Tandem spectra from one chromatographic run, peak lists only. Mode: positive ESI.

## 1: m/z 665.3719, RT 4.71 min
| m/z | rel. int. |
|---|---|
| 663.291 | 9 |
| 659.368 | 9 |
| 659.042 | 15 |
| 645.347 | 13 |
| 637.331 | 8 |
| 636.855 | 11 |
| 635.904 | 8 |
| 631.836 | 13 |
| 631.350 | 11 |
| 622.324 | 8 |
| 591.351 | 41 |
| 589.315 | 16 |
| 571.320 | 8 |
| 544.302 | 9 |
| 511.214 | 9 |
| 507.768 | 14 |
| 443.232 | 9 |
| 438.767 | 8 |
| 429.286 | 8 |
| 428.289 | 39 |
| 405.177 | 9 |
| 328.142 | 8 |
| 288.153 | 14 |
| 279.164 | 12 |
| 229.159 | 12 |
| 215.135 | 16 |
| 202.129 | 11 |
| 201.122 | 80 |
| 174.133 | 13 |
| 173.129 | 100 |
| 169.098 | 11 |
| 166.067 | 8 |
| 165.054 | 11 |
| 136.076 | 23 |
| 130.108 | 13 |
| 86.097 | 11 |

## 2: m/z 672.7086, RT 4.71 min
| m/z | rel. int. |
|---|---|
| 672.705 | 82 |
| 670.484 | 18 |
| 670.363 | 17 |
| 669.312 | 30 |
| 655.353 | 24 |
| 654.351 | 31 |
| 630.136 | 13 |
| 629.058 | 14 |
| 616.331 | 14 |
| 615.836 | 14 |
| 606.797 | 13 |
| 602.629 | 12 |
| 585.773 | 13 |
| 566.319 | 19 |
| 563.342 | 12 |
| 541.262 | 12 |
| 512.259 | 19 |
| 503.279 | 18 |
| 397.276 | 14 |
| 395.227 | 12 |
| 338.194 | 14 |
| 329.196 | 12 |
| 326.234 | 16 |
| 318.185 | 13 |
| 284.158 | 15 |
| 263.139 | 100 |
| 226.120 | 16 |
| 157.134 | 18 |
| 136.079 | 19 |
| 130.063 | 18 |
| 129.101 | 13 |
| 120.078 | 24 |
| 86.093 | 18 |
| 80.056 | 14 |

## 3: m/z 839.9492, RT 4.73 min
| m/z | rel. int. |
|---|---|
| 839.953 | 19 |
| 838.425 | 14 |
| 837.447 | 12 |
| 834.604 | 9 |
| 832.900 | 7 |
| 831.454 | 9 |
| 830.957 | 10 |
| 830.453 | 10 |
| 805.752 | 7 |
| 804.835 | 9 |
| 800.192 | 8 |
| 797.381 | 11 |
| 790.377 | 7 |
| 783.433 | 9 |
| 782.881 | 9 |
| 772.648 | 8 |
| 724.826 | 7 |
| 690.400 | 8 |
| 571.810 | 9 |
| 571.343 | 10 |
| 570.818 | 11 |
| 540.284 | 19 |
| 539.281 | 88 |
| 511.279 | 8 |
| 494.261 | 12 |
| 448.222 | 9 |
| 441.215 | 15 |
| 440.213 | 100 |
| 412.211 | 23 |
| 381.171 | 9 |
| 347.153 | 10 |
| 279.166 | 10 |
| 276.122 | 14 |
| 235.103 | 8 |
| 229.155 | 16 |
| 120.078 | 7 |

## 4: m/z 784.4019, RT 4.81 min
| m/z | rel. int. |
|---|---|
| 784.399 | 100 |
| 782.488 | 24 |
| 782.423 | 22 |
| 781.941 | 22 |
| 780.080 | 19 |
| 778.389 | 20 |
| 752.699 | 22 |
| 742.850 | 20 |
| 742.558 | 23 |
| 689.345 | 20 |
| 647.335 | 25 |
| 646.831 | 20 |
| 636.340 | 36 |
| 624.819 | 93 |
| 616.336 | 26 |
| 616.302 | 20 |
| 611.306 | 20 |
| 593.302 | 24 |
| 588.375 | 21 |
| 563.261 | 23 |
| 526.234 | 35 |
| 477.725 | 20 |
| 471.212 | 19 |
| 417.174 | 19 |
| 347.161 | 46 |
| 334.169 | 52 |
| 302.151 | 22 |
| 298.111 | 19 |
| 276.117 | 48 |
| 253.120 | 21 |
| 217.116 | 25 |
| 187.109 | 35 |
| 186.127 | 28 |
| 174.085 | 19 |
| 144.085 | 23 |
| 120.081 | 43 |

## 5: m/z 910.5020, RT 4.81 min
| m/z | rel. int. |
|---|---|
| 910.504 | 10 |
| 908.475 | 11 |
| 907.929 | 11 |
| 907.429 | 8 |
| 854.451 | 8 |
| 848.425 | 7 |
| 815.458 | 8 |
| 805.769 | 9 |
| 804.796 | 8 |
| 800.370 | 8 |
| 782.642 | 7 |
| 772.657 | 8 |
| 696.145 | 8 |
| 683.358 | 31 |
| 682.349 | 49 |
| 671.299 | 8 |
| 656.357 | 10 |
| 655.362 | 15 |
| 654.366 | 22 |
| 650.211 | 8 |
| 584.283 | 8 |
| 583.280 | 28 |
| 505.296 | 8 |
| 487.238 | 23 |
| 486.237 | 85 |
| 474.208 | 8 |
| 458.242 | 44 |
| 425.275 | 38 |
| 373.151 | 32 |
| 230.167 | 10 |
| 229.183 | 8 |
| 229.153 | 100 |
| 197.128 | 12 |
| 169.132 | 37 |
| 129.098 | 18 |
| 116.053 | 8 |

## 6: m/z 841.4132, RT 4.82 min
| m/z | rel. int. |
|---|---|
| 841.412 | 100 |
| 839.645 | 4 |
| 839.431 | 6 |
| 838.429 | 6 |
| 832.415 | 9 |
| 797.909 | 5 |
| 797.400 | 12 |
| 796.896 | 20 |
| 790.380 | 4 |
| 773.356 | 6 |
| 745.380 | 4 |
| 732.358 | 5 |
| 704.365 | 7 |
| 703.853 | 11 |
| 677.286 | 8 |
| 668.846 | 4 |
| 617.350 | 4 |
| 616.337 | 4 |
| 611.795 | 6 |
| 562.266 | 4 |
| 460.231 | 5 |
| 449.230 | 5 |
| 448.212 | 11 |
| 420.217 | 5 |
| 402.223 | 4 |
| 350.151 | 4 |
| 349.152 | 16 |
| 347.156 | 8 |
| 331.145 | 7 |
| 276.116 | 11 |
| 258.109 | 6 |
| 243.168 | 5 |
| 229.158 | 4 |
| 219.094 | 5 |
| 202.082 | 11 |
| 187.073 | 7 |

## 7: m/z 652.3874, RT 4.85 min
| m/z | rel. int. |
|---|---|
| 650.321 | 13 |
| 622.358 | 22 |
| 593.856 | 13 |
| 572.333 | 34 |
| 571.325 | 64 |
| 555.343 | 15 |
| 554.301 | 15 |
| 543.329 | 29 |
| 542.235 | 23 |
| 526.304 | 14 |
| 473.263 | 31 |
| 472.259 | 87 |
| 458.242 | 35 |
| 455.229 | 14 |
| 444.269 | 16 |
| 443.266 | 20 |
| 442.266 | 83 |
| 440.284 | 24 |
| 428.253 | 23 |
| 427.262 | 14 |
| 425.236 | 13 |
| 373.166 | 12 |
| 372.156 | 51 |
| 359.175 | 100 |
| 345.157 | 14 |
| 341.216 | 13 |
| 325.188 | 21 |
| 246.090 | 53 |
| 243.113 | 14 |
| 229.158 | 25 |
| 227.175 | 13 |
| 212.102 | 47 |
| 201.124 | 27 |
| 185.094 | 12 |
| 159.092 | 30 |
| 120.081 | 14 |

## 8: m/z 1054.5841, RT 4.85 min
| m/z | rel. int. |
|---|---|
| 1054.586 | 100 |
| 1024.576 | 4 |
| 924.488 | 9 |
| 923.481 | 19 |
| 905.465 | 4 |
| 896.500 | 4 |
| 877.703 | 3 |
| 824.417 | 3 |
| 810.407 | 6 |
| 792.409 | 5 |
| 778.431 | 5 |
| 761.423 | 23 |
| 760.421 | 37 |
| 743.424 | 4 |
| 690.373 | 4 |
| 633.379 | 5 |
| 632.387 | 11 |
| 631.386 | 21 |
| 624.859 | 3 |
| 619.323 | 3 |
| 560.343 | 4 |
| 537.289 | 13 |
| 532.320 | 5 |
| 519.270 | 4 |
| 518.296 | 25 |
| 491.301 | 3 |
| 490.300 | 7 |
| 484.279 | 6 |
| 424.210 | 3 |
| 419.231 | 8 |
| 406.195 | 4 |
| 405.219 | 4 |
| 366.136 | 4 |
| 355.229 | 8 |
| 348.190 | 4 |
| 235.111 | 4 |

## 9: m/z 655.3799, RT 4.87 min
| m/z | rel. int. |
|---|---|
| 653.330 | 10 |
| 623.349 | 9 |
| 622.352 | 24 |
| 572.325 | 28 |
| 571.324 | 71 |
| 554.300 | 12 |
| 543.337 | 18 |
| 526.311 | 10 |
| 509.268 | 20 |
| 473.256 | 20 |
| 472.257 | 68 |
| 458.243 | 17 |
| 455.235 | 15 |
| 444.265 | 15 |
| 443.272 | 19 |
| 442.265 | 100 |
| 440.282 | 25 |
| 428.244 | 10 |
| 427.235 | 15 |
| 425.246 | 11 |
| 360.177 | 23 |
| 359.173 | 95 |
| 345.161 | 11 |
| 341.217 | 16 |
| 326.241 | 11 |
| 325.183 | 37 |
| 246.088 | 42 |
| 231.169 | 24 |
| 229.154 | 22 |
| 229.121 | 10 |
| 228.134 | 16 |
| 212.103 | 38 |
| 201.122 | 16 |
| 200.138 | 12 |
| 120.080 | 10 |
| 86.097 | 14 |

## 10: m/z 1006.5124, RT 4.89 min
| m/z | rel. int. |
|---|---|
| 1006.515 | 100 |
| 1004.509 | 7 |
| 1004.025 | 8 |
| 1003.536 | 9 |
| 1003.479 | 8 |
| 1003.172 | 8 |
| 997.008 | 6 |
| 965.300 | 5 |
| 965.136 | 6 |
| 962.480 | 6 |
| 944.018 | 7 |
| 941.040 | 6 |
| 924.485 | 6 |
| 906.955 | 8 |
| 882.829 | 5 |
| 867.426 | 9 |
| 861.161 | 6 |
| 850.373 | 5 |
| 847.376 | 7 |
| 839.450 | 7 |
| 815.353 | 6 |
| 751.894 | 6 |
| 717.797 | 6 |
| 708.545 | 6 |
| 685.268 | 6 |
| 661.307 | 7 |
| 641.694 | 6 |
| 546.285 | 11 |
| 473.202 | 5 |
| 447.221 | 12 |
| 408.204 | 12 |
| 359.184 | 5 |
| 256.083 | 6 |
| 241.175 | 7 |
| 183.148 | 6 |
| 129.113 | 6 |

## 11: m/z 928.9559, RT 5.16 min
| m/z | rel. int. |
|---|---|
| 928.952 | 100 |
| 927.308 | 10 |
| 926.249 | 22 |
| 925.943 | 24 |
| 925.863 | 17 |
| 925.028 | 17 |
| 923.784 | 12 |
| 921.912 | 12 |
| 919.940 | 11 |
| 913.834 | 15 |
| 903.038 | 12 |
| 886.794 | 11 |
| 863.393 | 14 |
| 823.441 | 17 |
| 809.393 | 10 |
| 799.875 | 11 |
| 775.009 | 10 |
| 760.750 | 13 |
| 716.366 | 14 |
| 711.521 | 16 |
| 700.374 | 13 |
| 682.621 | 10 |
| 661.879 | 11 |
| 654.828 | 13 |
| 564.319 | 21 |
| 544.306 | 14 |
| 535.182 | 13 |
| 362.999 | 15 |
| 339.283 | 19 |
| 286.182 | 10 |
| 222.094 | 10 |
| 204.082 | 10 |
| 147.081 | 10 |
| 136.080 | 13 |

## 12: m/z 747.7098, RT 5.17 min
| m/z | rel. int. |
|---|---|
| 747.708 | 100 |
| 745.914 | 7 |
| 744.587 | 8 |
| 742.369 | 9 |
| 742.037 | 11 |
| 741.699 | 14 |
| 733.861 | 8 |
| 717.693 | 11 |
| 716.889 | 7 |
| 704.365 | 13 |
| 703.370 | 21 |
| 697.690 | 7 |
| 677.345 | 8 |
| 661.344 | 7 |
| 660.858 | 10 |
| 660.357 | 8 |
| 606.557 | 8 |
| 586.831 | 10 |
| 579.266 | 7 |
| 522.297 | 9 |
| 480.191 | 9 |
| 462.183 | 12 |
| 452.190 | 7 |
| 435.173 | 20 |
| 334.128 | 7 |
| 333.122 | 21 |
| 246.090 | 53 |
| 229.150 | 11 |
| 229.065 | 7 |
| 207.112 | 8 |
| 201.070 | 14 |
| 184.073 | 23 |
| 159.075 | 8 |
| 131.084 | 7 |
| 120.080 | 10 |
| 104.054 | 14 |

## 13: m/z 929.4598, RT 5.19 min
| m/z | rel. int. |
|---|---|
| 929.453 | 100 |
| 927.930 | 14 |
| 927.529 | 6 |
| 927.000 | 9 |
| 926.482 | 20 |
| 893.928 | 5 |
| 886.430 | 5 |
| 879.445 | 5 |
| 864.406 | 5 |
| 846.197 | 5 |
| 840.940 | 5 |
| 836.461 | 7 |
| 828.425 | 6 |
| 826.644 | 5 |
| 810.222 | 7 |
| 786.964 | 6 |
| 766.385 | 5 |
| 759.878 | 5 |
| 758.312 | 6 |
| 742.545 | 6 |
| 689.465 | 6 |
| 681.864 | 5 |
| 633.359 | 5 |
| 629.081 | 6 |
| 624.046 | 8 |
| 472.713 | 5 |
| 434.223 | 5 |
| 417.252 | 9 |
| 392.238 | 5 |
| 373.180 | 19 |
| 345.189 | 8 |
| 339.282 | 5 |
| 260.107 | 7 |
| 254.120 | 5 |
| 120.083 | 7 |
| 103.053 | 6 |

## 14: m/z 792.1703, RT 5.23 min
| m/z | rel. int. |
|---|---|
| 792.159 | 22 |
| 790.558 | 11 |
| 790.408 | 11 |
| 790.092 | 18 |
| 789.630 | 9 |
| 789.405 | 13 |
| 788.895 | 9 |
| 788.609 | 15 |
| 786.392 | 11 |
| 783.491 | 10 |
| 761.188 | 11 |
| 757.144 | 11 |
| 753.138 | 11 |
| 749.947 | 10 |
| 731.178 | 12 |
| 730.157 | 14 |
| 719.380 | 9 |
| 689.111 | 10 |
| 677.886 | 10 |
| 670.855 | 11 |
| 659.809 | 9 |
| 644.315 | 9 |
| 622.820 | 11 |
| 616.271 | 9 |
| 607.559 | 11 |
| 606.549 | 64 |
| 605.548 | 100 |
| 604.557 | 16 |
| 603.540 | 17 |
| 478.680 | 11 |
| 470.256 | 9 |
| 427.285 | 10 |
| 328.199 | 9 |
| 245.137 | 11 |
| 245.074 | 11 |
| 136.076 | 19 |

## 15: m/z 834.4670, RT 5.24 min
| m/z | rel. int. |
|---|---|
| 834.465 | 100 |
| 822.990 | 12 |
| 794.488 | 10 |
| 779.369 | 18 |
| 776.936 | 11 |
| 776.469 | 26 |
| 776.426 | 12 |
| 775.476 | 12 |
| 747.420 | 13 |
| 737.874 | 10 |
| 703.420 | 14 |
| 686.645 | 10 |
| 676.396 | 10 |
| 667.288 | 10 |
| 666.300 | 11 |
| 663.387 | 14 |
| 662.391 | 20 |
| 649.261 | 10 |
| 564.320 | 20 |
| 563.322 | 38 |
| 452.240 | 12 |
| 451.243 | 16 |
| 450.231 | 42 |
| 427.298 | 10 |
| 390.174 | 19 |
| 358.118 | 12 |
| 343.211 | 23 |
| 322.141 | 20 |
| 279.146 | 12 |
| 261.199 | 11 |
| 234.120 | 18 |
| 221.074 | 10 |
| 215.137 | 12 |
| 187.147 | 12 |
| 175.112 | 12 |
| 129.104 | 24 |

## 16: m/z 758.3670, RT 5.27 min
| m/z | rel. int. |
|---|---|
| 756.416 | 9 |
| 752.679 | 18 |
| 750.590 | 12 |
| 743.249 | 10 |
| 697.743 | 11 |
| 697.384 | 10 |
| 675.709 | 8 |
| 672.856 | 11 |
| 621.338 | 8 |
| 616.644 | 9 |
| 557.987 | 8 |
| 554.288 | 10 |
| 548.639 | 8 |
| 503.273 | 12 |
| 503.210 | 9 |
| 488.276 | 12 |
| 476.726 | 12 |
| 463.298 | 8 |
| 442.265 | 9 |
| 373.197 | 10 |
| 367.135 | 10 |
| 366.144 | 21 |
| 363.154 | 13 |
| 345.191 | 14 |
| 345.142 | 12 |
| 295.163 | 15 |
| 292.109 | 9 |
| 274.092 | 29 |
| 229.120 | 11 |
| 204.086 | 19 |
| 184.073 | 100 |
| 177.086 | 11 |
| 175.087 | 8 |

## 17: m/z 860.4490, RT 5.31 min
| m/z | rel. int. |
|---|---|
| 860.457 | 26 |
| 858.704 | 21 |
| 852.931 | 19 |
| 852.427 | 38 |
| 851.939 | 43 |
| 851.443 | 38 |
| 845.613 | 14 |
| 844.612 | 12 |
| 837.427 | 11 |
| 779.417 | 18 |
| 778.914 | 32 |
| 778.417 | 35 |
| 777.909 | 47 |
| 671.362 | 16 |
| 670.876 | 23 |
| 670.363 | 23 |
| 613.859 | 10 |
| 613.824 | 11 |
| 605.807 | 17 |
| 604.816 | 31 |
| 557.788 | 9 |
| 549.284 | 12 |
| 495.266 | 15 |
| 494.260 | 100 |
| 442.267 | 11 |
| 382.181 | 27 |
| 381.176 | 67 |
| 364.141 | 10 |
| 363.167 | 18 |
| 286.176 | 14 |
| 268.132 | 11 |
| 267.132 | 53 |
| 249.124 | 12 |
| 228.133 | 25 |
| 216.095 | 17 |
| 143.115 | 24 |

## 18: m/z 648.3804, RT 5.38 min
| m/z | rel. int. |
|---|---|
| 645.871 | 9 |
| 645.337 | 9 |
| 639.318 | 7 |
| 626.648 | 12 |
| 623.349 | 8 |
| 612.847 | 7 |
| 605.936 | 7 |
| 600.350 | 7 |
| 599.362 | 7 |
| 598.360 | 15 |
| 588.257 | 6 |
| 571.319 | 8 |
| 570.808 | 7 |
| 538.293 | 6 |
| 528.270 | 7 |
| 485.278 | 7 |
| 470.261 | 7 |
| 467.259 | 8 |
| 443.265 | 7 |
| 400.261 | 16 |
| 379.257 | 8 |
| 357.171 | 8 |
| 348.677 | 7 |
| 329.180 | 9 |
| 315.170 | 10 |
| 312.194 | 10 |
| 246.136 | 8 |
| 242.158 | 8 |
| 231.158 | 7 |
| 229.156 | 100 |
| 217.134 | 15 |
| 215.137 | 18 |
| 203.099 | 9 |
| 201.122 | 10 |
| 120.081 | 8 |
| 86.099 | 11 |

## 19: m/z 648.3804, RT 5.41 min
| m/z | rel. int. |
|---|---|
| 646.845 | 7 |
| 645.372 | 11 |
| 640.362 | 8 |
| 626.718 | 6 |
| 623.382 | 8 |
| 598.349 | 12 |
| 571.369 | 6 |
| 570.362 | 8 |
| 557.301 | 7 |
| 536.167 | 7 |
| 508.298 | 7 |
| 470.259 | 13 |
| 442.256 | 6 |
| 419.728 | 7 |
| 353.206 | 8 |
| 316.164 | 7 |
| 315.170 | 14 |
| 312.191 | 25 |
| 304.673 | 7 |
| 287.166 | 7 |
| 270.101 | 7 |
| 245.140 | 6 |
| 239.107 | 6 |
| 234.125 | 11 |
| 230.158 | 15 |
| 230.115 | 8 |
| 229.156 | 100 |
| 226.080 | 6 |
| 217.136 | 18 |
| 215.141 | 7 |
| 202.078 | 10 |
| 185.163 | 9 |
| 149.134 | 7 |
| 141.105 | 6 |
| 124.047 | 6 |
| 104.055 | 13 |

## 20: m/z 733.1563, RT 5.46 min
| m/z | rel. int. |
|---|---|
| 733.152 | 18 |
| 716.873 | 5 |
| 714.867 | 4 |
| 704.087 | 4 |
| 663.354 | 6 |
| 661.798 | 5 |
| 660.374 | 6 |
| 655.569 | 6 |
| 647.854 | 6 |
| 631.359 | 6 |
| 594.773 | 5 |
| 589.557 | 7 |
| 589.185 | 6 |
| 544.814 | 5 |
| 509.784 | 5 |
| 484.210 | 5 |
| 448.231 | 5 |
| 447.197 | 4 |
| 404.702 | 5 |
| 397.178 | 4 |
| 371.236 | 5 |
| 340.294 | 4 |
| 339.291 | 7 |
| 265.137 | 5 |
| 258.090 | 5 |
| 227.107 | 5 |
| 201.085 | 5 |
| 198.130 | 4 |
| 187.142 | 7 |
| 187.116 | 5 |
| 184.073 | 100 |
| 160.086 | 5 |
| 159.091 | 6 |
| 136.077 | 4 |
| 132.083 | 5 |
| 99.057 | 5 |

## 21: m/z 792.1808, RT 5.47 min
| m/z | rel. int. |
|---|---|
| 790.556 | 7 |
| 789.729 | 6 |
| 789.626 | 7 |
| 788.624 | 7 |
| 783.404 | 7 |
| 766.432 | 6 |
| 745.693 | 7 |
| 740.584 | 6 |
| 739.090 | 6 |
| 728.714 | 5 |
| 725.835 | 5 |
| 714.612 | 5 |
| 687.843 | 6 |
| 666.072 | 6 |
| 635.615 | 6 |
| 607.558 | 26 |
| 606.552 | 36 |
| 605.550 | 100 |
| 603.530 | 12 |
| 591.789 | 6 |
| 566.252 | 5 |
| 507.359 | 5 |
| 487.926 | 5 |
| 432.984 | 5 |
| 352.284 | 8 |
| 286.163 | 8 |
| 226.115 | 6 |
| 221.115 | 6 |
| 217.090 | 5 |
| 204.082 | 5 |
| 201.126 | 7 |
| 187.109 | 9 |
| 184.076 | 14 |
| 159.090 | 7 |
| 144.063 | 6 |
| 129.102 | 11 |

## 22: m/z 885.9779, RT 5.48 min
| m/z | rel. int. |
|---|---|
| 877.968 | 30 |
| 877.467 | 24 |
| 868.451 | 22 |
| 813.773 | 15 |
| 811.839 | 13 |
| 794.447 | 33 |
| 793.453 | 53 |
| 787.426 | 26 |
| 781.400 | 14 |
| 779.422 | 14 |
| 778.919 | 38 |
| 778.427 | 100 |
| 778.365 | 24 |
| 777.918 | 68 |
| 777.356 | 51 |
| 730.877 | 14 |
| 722.391 | 24 |
| 721.380 | 24 |
| 687.388 | 21 |
| 686.872 | 28 |
| 678.279 | 14 |
| 665.383 | 24 |
| 631.833 | 15 |
| 630.828 | 32 |
| 627.515 | 17 |
| 594.337 | 14 |
| 551.330 | 13 |
| 496.294 | 15 |
| 495.277 | 29 |
| 483.297 | 19 |
| 382.195 | 35 |
| 296.194 | 16 |
| 295.166 | 39 |
| 216.096 | 22 |
| 189.109 | 19 |
| 182.073 | 15 |

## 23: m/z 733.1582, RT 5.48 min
| m/z | rel. int. |
|---|---|
| 731.425 | 6 |
| 731.001 | 8 |
| 730.966 | 6 |
| 730.546 | 7 |
| 730.134 | 6 |
| 727.424 | 6 |
| 712.184 | 6 |
| 705.787 | 7 |
| 698.699 | 8 |
| 698.068 | 6 |
| 679.724 | 6 |
| 667.867 | 6 |
| 628.864 | 6 |
| 602.285 | 8 |
| 511.304 | 7 |
| 464.023 | 7 |
| 460.225 | 6 |
| 458.838 | 6 |
| 345.233 | 7 |
| 339.289 | 10 |
| 287.134 | 6 |
| 287.108 | 6 |
| 219.092 | 6 |
| 216.102 | 8 |
| 215.138 | 6 |
| 201.089 | 9 |
| 200.139 | 7 |
| 195.036 | 6 |
| 184.073 | 100 |
| 173.099 | 7 |
| 172.072 | 7 |

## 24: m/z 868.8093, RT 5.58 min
| m/z | rel. int. |
|---|---|
| 868.809 | 23 |
| 867.264 | 29 |
| 865.817 | 19 |
| 865.152 | 21 |
| 861.934 | 15 |
| 851.476 | 16 |
| 836.989 | 18 |
| 831.436 | 18 |
| 827.398 | 15 |
| 813.444 | 21 |
| 794.955 | 19 |
| 794.445 | 15 |
| 780.416 | 17 |
| 775.422 | 18 |
| 774.406 | 21 |
| 771.426 | 20 |
| 760.891 | 33 |
| 746.147 | 18 |
| 738.405 | 19 |
| 704.380 | 36 |
| 618.286 | 18 |
| 586.836 | 17 |
| 565.826 | 25 |
| 505.234 | 43 |
| 476.241 | 19 |
| 373.192 | 100 |
| 345.195 | 36 |
| 345.165 | 18 |
| 333.229 | 16 |
| 267.134 | 15 |
| 265.154 | 17 |
| 203.086 | 22 |
| 173.092 | 15 |
| 166.085 | 20 |

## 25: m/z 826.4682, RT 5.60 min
| m/z | rel. int. |
|---|---|
| 826.465 | 100 |
| 824.645 | 16 |
| 823.270 | 18 |
| 822.435 | 24 |
| 816.963 | 25 |
| 804.711 | 18 |
| 789.926 | 17 |
| 767.928 | 17 |
| 759.477 | 37 |
| 741.463 | 14 |
| 738.911 | 19 |
| 732.953 | 17 |
| 695.400 | 14 |
| 673.396 | 14 |
| 666.284 | 16 |
| 666.243 | 17 |
| 646.376 | 25 |
| 620.353 | 19 |
| 548.335 | 14 |
| 547.328 | 60 |
| 519.214 | 33 |
| 518.242 | 14 |
| 472.298 | 19 |
| 467.936 | 14 |
| 435.252 | 25 |
| 434.240 | 60 |
| 405.181 | 14 |
| 390.182 | 23 |
| 366.150 | 16 |
| 306.152 | 21 |
| 259.105 | 22 |
| 242.194 | 23 |
| 203.136 | 21 |
| 201.124 | 14 |
| 184.070 | 33 |
| 129.105 | 33 |

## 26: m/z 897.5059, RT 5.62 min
| m/z | rel. int. |
|---|---|
| 897.505 | 100 |
| 894.469 | 7 |
| 893.472 | 14 |
| 892.655 | 8 |
| 892.464 | 12 |
| 852.479 | 13 |
| 823.433 | 8 |
| 817.958 | 16 |
| 817.461 | 19 |
| 816.962 | 25 |
| 789.467 | 11 |
| 788.469 | 22 |
| 779.373 | 8 |
| 767.939 | 9 |
| 750.356 | 6 |
| 690.413 | 11 |
| 689.394 | 24 |
| 577.328 | 15 |
| 576.316 | 25 |
| 519.224 | 8 |
| 449.218 | 7 |
| 446.222 | 6 |
| 442.214 | 8 |
| 433.312 | 8 |
| 432.303 | 19 |
| 415.302 | 6 |
| 414.302 | 9 |
| 371.192 | 6 |
| 317.182 | 9 |
| 313.285 | 6 |
| 288.142 | 6 |
| 261.126 | 8 |
| 260.160 | 7 |
| 229.153 | 9 |
| 228.134 | 6 |
| 161.089 | 10 |

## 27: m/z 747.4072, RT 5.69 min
| m/z | rel. int. |
|---|---|
| 745.752 | 4 |
| 745.590 | 10 |
| 744.586 | 10 |
| 743.921 | 5 |
| 743.167 | 4 |
| 742.881 | 4 |
| 741.120 | 4 |
| 740.655 | 5 |
| 740.148 | 6 |
| 739.902 | 11 |
| 739.661 | 9 |
| 735.905 | 3 |
| 715.410 | 4 |
| 713.373 | 4 |
| 698.041 | 4 |
| 607.920 | 4 |
| 606.551 | 23 |
| 605.546 | 24 |
| 604.526 | 4 |
| 603.529 | 7 |
| 548.209 | 4 |
| 484.295 | 4 |
| 418.268 | 4 |
| 387.282 | 5 |
| 361.274 | 6 |
| 283.127 | 4 |
| 275.099 | 3 |
| 247.136 | 4 |
| 245.191 | 4 |
| 185.077 | 11 |
| 184.074 | 100 |
| 182.079 | 5 |
| 143.087 | 4 |
| 136.078 | 5 |
| 86.095 | 10 |
| 84.042 | 4 |

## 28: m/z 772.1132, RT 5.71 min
| m/z | rel. int. |
|---|---|
| 772.106 | 15 |
| 770.607 | 66 |
| 769.784 | 12 |
| 769.719 | 11 |
| 768.903 | 19 |
| 768.777 | 16 |
| 763.038 | 10 |
| 751.179 | 10 |
| 727.142 | 10 |
| 725.553 | 11 |
| 698.128 | 13 |
| 694.890 | 10 |
| 688.425 | 15 |
| 670.355 | 9 |
| 632.639 | 11 |
| 628.528 | 13 |
| 598.989 | 10 |
| 591.653 | 10 |
| 586.731 | 9 |
| 586.529 | 13 |
| 586.323 | 10 |
| 581.771 | 10 |
| 559.329 | 12 |
| 520.500 | 15 |
| 487.277 | 15 |
| 455.782 | 10 |
| 368.194 | 10 |
| 314.087 | 11 |
| 313.193 | 12 |
| 264.264 | 13 |
| 246.140 | 23 |
| 242.141 | 10 |
| 215.134 | 12 |
| 184.075 | 100 |
| 149.138 | 10 |
| 136.073 | 13 |

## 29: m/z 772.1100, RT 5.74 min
| m/z | rel. int. |
|---|---|
| 772.101 | 10 |
| 770.601 | 30 |
| 769.435 | 8 |
| 769.399 | 10 |
| 769.197 | 10 |
| 768.772 | 9 |
| 765.081 | 8 |
| 763.417 | 10 |
| 750.927 | 12 |
| 742.887 | 8 |
| 713.582 | 8 |
| 697.663 | 9 |
| 694.882 | 10 |
| 694.161 | 7 |
| 693.891 | 8 |
| 682.412 | 9 |
| 637.341 | 17 |
| 633.370 | 7 |
| 627.346 | 10 |
| 611.272 | 7 |
| 587.127 | 8 |
| 586.523 | 7 |
| 578.815 | 7 |
| 559.329 | 8 |
| 514.265 | 7 |
| 512.333 | 8 |
| 487.279 | 13 |
| 348.188 | 7 |
| 292.105 | 10 |
| 274.092 | 7 |
| 263.137 | 7 |
| 246.146 | 24 |
| 231.110 | 7 |
| 227.112 | 10 |
| 184.073 | 100 |
| 184.051 | 7 |

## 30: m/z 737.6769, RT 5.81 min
| m/z | rel. int. |
|---|---|
| 735.571 | 29 |
| 735.112 | 7 |
| 734.654 | 5 |
| 734.568 | 37 |
| 733.160 | 5 |
| 731.602 | 4 |
| 729.651 | 6 |
| 715.381 | 4 |
| 708.618 | 4 |
| 696.710 | 4 |
| 675.304 | 4 |
| 659.327 | 11 |
| 644.812 | 5 |
| 643.307 | 6 |
| 641.971 | 13 |
| 629.358 | 5 |
| 605.270 | 4 |
| 599.665 | 5 |
| 563.639 | 4 |
| 556.227 | 10 |
| 512.252 | 4 |
| 491.213 | 5 |
| 490.711 | 6 |
| 352.161 | 6 |
| 328.186 | 8 |
| 269.110 | 6 |
| 260.096 | 4 |
| 230.084 | 4 |
| 221.096 | 5 |
| 202.121 | 4 |
| 191.086 | 4 |
| 187.053 | 4 |
| 184.073 | 100 |
| 175.123 | 5 |
| 161.079 | 4 |
| 120.081 | 8 |

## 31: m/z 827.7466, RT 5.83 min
| m/z | rel. int. |
|---|---|
| 827.741 | 7 |
| 825.862 | 12 |
| 825.376 | 17 |
| 809.386 | 11 |
| 797.719 | 9 |
| 755.011 | 8 |
| 717.312 | 13 |
| 716.817 | 15 |
| 700.660 | 7 |
| 667.292 | 12 |
| 665.395 | 13 |
| 644.882 | 9 |
| 626.926 | 7 |
| 612.395 | 9 |
| 612.360 | 7 |
| 586.253 | 13 |
| 585.743 | 11 |
| 569.142 | 7 |
| 529.804 | 9 |
| 509.207 | 8 |
| 499.282 | 8 |
| 453.238 | 23 |
| 413.264 | 12 |
| 412.256 | 13 |
| 408.166 | 8 |
| 362.208 | 8 |
| 254.126 | 12 |
| 253.116 | 66 |
| 211.140 | 7 |
| 200.892 | 7 |
| 187.103 | 8 |
| 184.073 | 30 |
| 153.065 | 7 |
| 137.079 | 13 |
| 136.075 | 100 |
| 86.097 | 12 |

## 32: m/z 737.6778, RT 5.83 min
| m/z | rel. int. |
|---|---|
| 735.574 | 30 |
| 734.571 | 48 |
| 733.924 | 4 |
| 733.402 | 4 |
| 731.365 | 4 |
| 722.639 | 4 |
| 701.365 | 4 |
| 691.119 | 4 |
| 677.023 | 4 |
| 666.338 | 4 |
| 659.308 | 6 |
| 645.061 | 4 |
| 618.965 | 4 |
| 613.267 | 7 |
| 602.060 | 4 |
| 599.500 | 6 |
| 594.932 | 4 |
| 566.784 | 4 |
| 529.080 | 4 |
| 494.592 | 4 |
| 430.202 | 5 |
| 425.225 | 5 |
| 417.997 | 4 |
| 386.708 | 4 |
| 361.274 | 4 |
| 359.257 | 5 |
| 293.136 | 4 |
| 276.123 | 4 |
| 269.110 | 5 |
| 239.154 | 4 |
| 217.145 | 4 |
| 199.187 | 4 |
| 185.076 | 7 |
| 184.073 | 100 |

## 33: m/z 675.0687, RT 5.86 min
| m/z | rel. int. |
|---|---|
| 673.370 | 11 |
| 659.694 | 13 |
| 659.587 | 9 |
| 619.089 | 8 |
| 618.343 | 10 |
| 614.340 | 8 |
| 604.731 | 10 |
| 597.301 | 12 |
| 589.310 | 8 |
| 574.958 | 9 |
| 564.655 | 9 |
| 561.291 | 9 |
| 544.269 | 10 |
| 486.246 | 11 |
| 470.911 | 9 |
| 458.263 | 14 |
| 457.264 | 30 |
| 398.234 | 10 |
| 395.227 | 8 |
| 376.210 | 10 |
| 371.913 | 9 |
| 340.191 | 10 |
| 339.223 | 9 |
| 335.067 | 9 |
| 328.169 | 10 |
| 292.170 | 11 |
| 269.143 | 10 |
| 231.166 | 21 |
| 227.108 | 8 |
| 215.133 | 9 |
| 184.072 | 100 |
| 159.095 | 9 |
| 137.082 | 9 |
| 102.056 | 12 |
| 86.102 | 9 |

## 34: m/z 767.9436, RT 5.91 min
| m/z | rel. int. |
|---|---|
| 767.939 | 22 |
| 766.147 | 8 |
| 765.408 | 13 |
| 764.985 | 9 |
| 763.193 | 8 |
| 762.406 | 10 |
| 761.916 | 12 |
| 743.181 | 7 |
| 723.921 | 10 |
| 663.959 | 6 |
| 636.038 | 6 |
| 628.522 | 14 |
| 627.523 | 16 |
| 619.417 | 9 |
| 595.129 | 7 |
| 586.530 | 16 |
| 579.529 | 7 |
| 548.287 | 7 |
| 516.287 | 11 |
| 506.312 | 16 |
| 488.289 | 10 |
| 471.793 | 6 |
| 442.215 | 10 |
| 423.262 | 8 |
| 394.227 | 11 |
| 376.240 | 7 |
| 365.192 | 6 |
| 292.096 | 12 |
| 272.174 | 14 |
| 231.085 | 7 |
| 220.131 | 7 |
| 215.135 | 8 |
| 201.119 | 6 |
| 187.143 | 28 |
| 184.074 | 100 |
| 173.125 | 9 |

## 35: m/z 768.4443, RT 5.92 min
| m/z | rel. int. |
|---|---|
| 768.438 | 44 |
| 766.582 | 14 |
| 766.417 | 10 |
| 765.754 | 7 |
| 761.909 | 12 |
| 732.475 | 7 |
| 724.420 | 10 |
| 661.595 | 10 |
| 650.379 | 10 |
| 649.894 | 13 |
| 641.350 | 8 |
| 628.538 | 9 |
| 627.533 | 26 |
| 626.523 | 9 |
| 626.354 | 8 |
| 625.515 | 9 |
| 619.389 | 12 |
| 587.132 | 7 |
| 586.914 | 8 |
| 549.277 | 7 |
| 516.569 | 8 |
| 516.292 | 23 |
| 506.307 | 13 |
| 488.288 | 10 |
| 439.243 | 7 |
| 403.200 | 9 |
| 393.226 | 11 |
| 375.203 | 7 |
| 341.295 | 8 |
| 237.119 | 9 |
| 215.141 | 10 |
| 187.148 | 16 |
| 185.077 | 13 |
| 184.071 | 100 |
| 120.081 | 10 |
| 104.105 | 11 |

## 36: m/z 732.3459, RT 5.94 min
| m/z | rel. int. |
|---|---|
| 730.592 | 2 |
| 729.289 | 3 |
| 706.332 | 2 |
| 705.313 | 3 |
| 694.126 | 3 |
| 662.326 | 2 |
| 661.304 | 6 |
| 660.309 | 4 |
| 659.315 | 15 |
| 605.291 | 3 |
| 604.776 | 4 |
| 604.261 | 2 |
| 589.556 | 6 |
| 587.543 | 3 |
| 530.260 | 3 |
| 513.244 | 3 |
| 512.242 | 10 |
| 494.758 | 2 |
| 482.703 | 5 |
| 475.218 | 3 |
| 425.214 | 5 |
| 392.305 | 2 |
| 362.143 | 3 |
| 340.296 | 4 |
| 339.290 | 12 |
| 338.275 | 5 |
| 337.274 | 6 |
| 269.111 | 7 |
| 244.136 | 3 |
| 233.095 | 3 |
| 229.115 | 3 |
| 227.175 | 3 |
| 185.077 | 4 |
| 184.072 | 100 |
| 120.079 | 4 |
| 104.053 | 3 |

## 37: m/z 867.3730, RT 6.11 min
| m/z | rel. int. |
|---|---|
| 766.582 | 2 |
| 681.355 | 2 |
| 670.369 | 2 |
| 606.553 | 2 |
| 605.554 | 4 |
| 604.546 | 2 |
| 603.539 | 2 |
| 528.320 | 2 |
| 522.552 | 2 |
| 521.505 | 3 |
| 457.195 | 3 |
| 456.158 | 2 |
| 455.173 | 15 |
| 454.169 | 28 |
| 453.168 | 100 |
| 438.196 | 2 |
| 437.194 | 10 |
| 415.219 | 4 |
| 277.161 | 3 |
| 265.274 | 3 |
| 264.267 | 3 |
| 261.160 | 3 |
| 184.072 | 3 |
| 159.105 | 2 |
| 135.079 | 3 |

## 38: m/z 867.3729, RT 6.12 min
| m/z | rel. int. |
|---|---|
| 865.471 | 3 |
| 828.926 | 2 |
| 606.546 | 3 |
| 605.539 | 4 |
| 522.526 | 3 |
| 456.177 | 2 |
| 455.169 | 8 |
| 454.167 | 11 |
| 453.168 | 100 |
| 437.191 | 16 |
| 415.203 | 4 |
| 265.269 | 2 |
| 243.133 | 2 |
| 184.068 | 2 |
| 129.108 | 2 |
| 119.085 | 2 |

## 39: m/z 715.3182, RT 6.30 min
| m/z | rel. int. |
|---|---|
| 715.319 | 67 |
| 713.074 | 5 |
| 711.887 | 4 |
| 708.995 | 6 |
| 694.781 | 6 |
| 670.710 | 5 |
| 653.617 | 6 |
| 635.767 | 6 |
| 632.364 | 6 |
| 625.943 | 5 |
| 625.621 | 4 |
| 614.958 | 4 |
| 576.808 | 5 |
| 549.319 | 4 |
| 519.288 | 5 |
| 501.980 | 4 |
| 386.191 | 12 |
| 378.280 | 14 |
| 357.207 | 5 |
| 357.123 | 7 |
| 339.290 | 8 |
| 337.277 | 6 |
| 329.163 | 6 |
| 298.276 | 8 |
| 283.118 | 4 |
| 280.259 | 8 |
| 277.149 | 6 |
| 265.270 | 5 |
| 255.098 | 4 |
| 253.112 | 7 |
| 233.110 | 4 |
| 197.079 | 5 |
| 185.077 | 6 |
| 184.072 | 100 |
| 172.105 | 5 |
| 143.117 | 5 |

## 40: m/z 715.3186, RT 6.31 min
| m/z | rel. int. |
|---|---|
| 715.322 | 48 |
| 713.422 | 7 |
| 711.989 | 5 |
| 703.185 | 5 |
| 675.385 | 5 |
| 675.068 | 5 |
| 674.052 | 5 |
| 669.848 | 5 |
| 637.344 | 4 |
| 627.793 | 4 |
| 620.846 | 5 |
| 609.988 | 4 |
| 604.210 | 4 |
| 586.517 | 6 |
| 583.090 | 4 |
| 577.500 | 7 |
| 575.528 | 8 |
| 565.216 | 5 |
| 537.153 | 8 |
| 535.059 | 4 |
| 495.731 | 4 |
| 348.190 | 8 |
| 340.287 | 7 |
| 339.286 | 10 |
| 338.055 | 4 |
| 311.151 | 4 |
| 299.088 | 4 |
| 293.204 | 5 |
| 280.269 | 8 |
| 277.116 | 6 |
| 263.095 | 5 |
| 257.121 | 4 |
| 204.094 | 6 |
| 184.072 | 100 |
| 157.126 | 4 |
| 110.069 | 5 |

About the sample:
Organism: Homo sapiens
Instrument: maXis
Preparation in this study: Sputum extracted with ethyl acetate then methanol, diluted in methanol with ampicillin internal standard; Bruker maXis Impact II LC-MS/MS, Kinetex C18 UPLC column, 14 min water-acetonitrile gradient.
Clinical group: cystic fibrosis
Material: sputum
Extract: ethyl acetate and methanol
Method: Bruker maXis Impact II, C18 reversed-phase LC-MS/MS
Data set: Longitudinal CF Sputum Samples
Keywords: Cystic Fibrosis
MassIVE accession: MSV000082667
